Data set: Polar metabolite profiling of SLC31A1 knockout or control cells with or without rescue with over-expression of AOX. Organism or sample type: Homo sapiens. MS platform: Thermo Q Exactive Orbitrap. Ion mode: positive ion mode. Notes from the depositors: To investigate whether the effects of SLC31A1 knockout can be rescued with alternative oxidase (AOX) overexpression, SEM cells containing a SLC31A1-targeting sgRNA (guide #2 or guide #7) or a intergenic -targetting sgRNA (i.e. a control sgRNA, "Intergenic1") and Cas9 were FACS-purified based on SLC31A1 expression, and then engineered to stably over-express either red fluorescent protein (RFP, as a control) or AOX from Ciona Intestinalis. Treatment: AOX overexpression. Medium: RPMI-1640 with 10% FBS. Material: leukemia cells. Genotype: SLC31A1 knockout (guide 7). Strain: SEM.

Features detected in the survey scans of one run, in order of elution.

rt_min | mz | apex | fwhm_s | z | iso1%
9.88 | 194.045 | 9.9e4 | 16 | - | -
9.88 | 280.136 | 8.7e4 | 84 | - | -
9.88 | 422.035 | 8.6e4 | 13 | - | -
9.88 | 576.175 | 7.0e4 | 16 | - | -
9.90 | 277.150 | 1.8e5 | 18 | - | -
9.90 | 315.058 | 1.2e5 | 12 | - | -
9.90 | 205.082 | 1.2e5 | 16 | - | -
9.90 | 773.145 | 9.7e4 | 7 | - | -
9.90 | 752.063 | 7.4e4 | 10 | - | -
9.90 | 356.129 | 5.9e4 | 10 | - | -
9.90 | 402.113 | 5.6e4 | 18 | - | -
9.90 | 140.034 | 5.4e4 | 53 | - | -
9.93 | 260.076 | 3.8e5 | 39 | - | -
9.93 | 138.055 | 3.0e5 | 18 | - | -
9.93 | 625.111 | 2.5e5 | 13 | 1 | 20
9.93 | 630.067 | 1.6e5 | 15 | - | -
9.93 | 352.123 | 1.1e5 | 25 | - | -
9.93 | 723.090 | 9.1e4 | 7 | - | -
9.93 | 212.043 | 7.3e4 | 6 | - | -
9.93 | 398.128 | 7.0e4 | 71 | - | -
9.93 | 293.116 | 6.9e4 | 33 | - | -
9.93 | 182.165 | 6.1e4 | 467 | - | -
9.93 | 290.269 | 5.8e4 | 13 | - | -
9.93 | 287.158 | 5.8e4 | 7 | - | -
9.93 | 166.085 | 5.4e4 | 21 | - | -
9.93 | 228.232 | 5.0e4 | 12 | - | -
9.95 | 234.108 | 3.2e5 | 21 | - | -
9.95 | 215.055 | 2.4e5 | 13 | - | -
9.95 | 365.119 | 1.2e5 | 21 | - | -
9.95 | 405.008 | 1.0e5 | 13 | - | -
9.95 | 574.159 | 8.3e4 | 56 | - | -
9.95 | 197.045 | 7.7e4 | 63 | - | -
9.95 | 383.117 | 7.6e4 | 7 | - | -
9.95 | 351.091 | 6.5e4 | 42 | - | -
9.95 | 473.132 | 5.0e4 | 59 | - | -
9.98 | 233.065 | 3.1e5 | 12 | - | -
9.98 | 166.013 | 1.3e5 | 21 | - | -
9.98 | 260.053 | 1.1e5 | 12 | - | -
9.98 | 255.064 | 1.1e5 | 10 | - | -
9.98 | 396.112 | 9.1e4 | 76 | - | -
9.98 | 177.066 | 8.0e4 | 83 | - | -
9.98 | 230.140 | 8.0e4 | 97 | - | -
9.98 | 721.501 | 6.1e4 | 13 | - | -
10.00 | 129.018 | 2.5e5 | 23 | - | -
10.00 | 615.149 | 1.7e5 | 13 | - | -
10.00 | 359.108 | 9.7e4 | 43 | - | -
10.00 | 324.058 | 7.7e4 | 12 | - | -
10.00 | 422.127 | 7.4e4 | 38 | - | -
10.00 | 490.140 | 7.1e4 | 13 | - | -
10.00 | 274.056 | 6.6e4 | 12 | - | -
10.03 | 325.075 | 2.6e5 | 23 | - | -
10.03 | 757.081 | 2.0e5 | 11 | - | -
10.03 | 88.112 | 1.5e5 | 126 | - | -
10.03 | 351.042 | 1.1e5 | 18 | - | -
10.03 | 184.142 | 8.8e4 | 14 | - | -
10.03 | 330.064 | 7.3e4 | 15 | - | -
10.03 | 365.106 | 5.5e4 | 15 | - | -
10.03 | 114.055 | 5.1e4 | 33 | - | -
10.03 | 105.110 | 4.9e4 | 29 | - | -
10.03 | 145.061 | 4.7e4 | 6 | - | -
10.05 | 414.076 | 9.3e4 | 17 | - | -
10.05 | 226.056 | 7.9e4 | 11 | - | -
10.08 | 154.098 | 1.6e5 | 33 | - | -
10.08 | 658.024 | 1.2e5 | 15 | - | -
10.08 | 322.123 | 1.0e5 | 40 | - | -
10.08 | 366.071 | 8.2e4 | 17 | - | -
10.08 | 388.144 | 6.5e4 | 30 | - | -
10.08 | 259.056 | 6.4e4 | 26 | - | -
10.08 | 126.055 | 6.1e4 | 78 | - | -
10.08 | 183.124 | 4.8e4 | 30 | - | -
10.08 | 313.052 | 4.8e4 | 6 | - | -
10.08 | 481.098 | 4.3e4 | 15 | - | -
10.10 | 248.076 | 4.1e5 | 17 | - | -
10.10 | 338.119 | 2.9e5 | 66 | - | -
10.10 | 324.092 | 2.7e5 | 62 | - | -
10.10 | 276.090 | 1.6e5 | 38 | - | -
10.10 | 439.019 | 1.2e5 | 14 | - | -
10.10 | 386.118 | 1.1e5 | 20 | - | -
10.10 | 206.066 | 9.9e4 | 42 | - | -
10.10 | 244.045 | 7.2e4 | 11 | - | -
10.10 | 310.124 | 6.6e4 | 14 | - | -
10.10 | 309.227 | 6.5e4 | 106 | - | -
10.10 | 301.065 | 5.6e4 | 42 | - | -
10.10 | 349.134 | 5.1e4 | 8 | - | -
10.10 | 362.081 | 5.1e4 | 14 | - | -
10.10 | 166.050 | 5.1e4 | 14 | - | -
10.10 | 244.093 | 4.9e4 | 17 | - | -
10.10 | 170.118 | 4.2e4 | 20 | - | -
10.13 | 249.045 | 2.8e5 | 14 | - | -
10.13 | 444.134 | 1.9e5 | 56 | 1 | 20
10.13 | 358.097 | 1.7e5 | 45 | - | -
10.13 | 246.061 | 1.5e5 | 42 | - | -
10.13 | 381.042 | 7.9e4 | 24 | - | -
10.13 | 595.112 | 6.8e4 | 18 | - | -
10.13 | 354.102 | 6.2e4 | 59 | - | -
10.13 | 371.059 | 6.0e4 | 64 | - | -
10.13 | 315.070 | 4.6e4 | 42 | - | -
10.15 | 359.069 | 9.9e4 | 12 | - | -
10.15 | 235.092 | 6.3e4 | 38 | - | -
10.15 | 425.092 | 6.1e4 | 44 | - | -
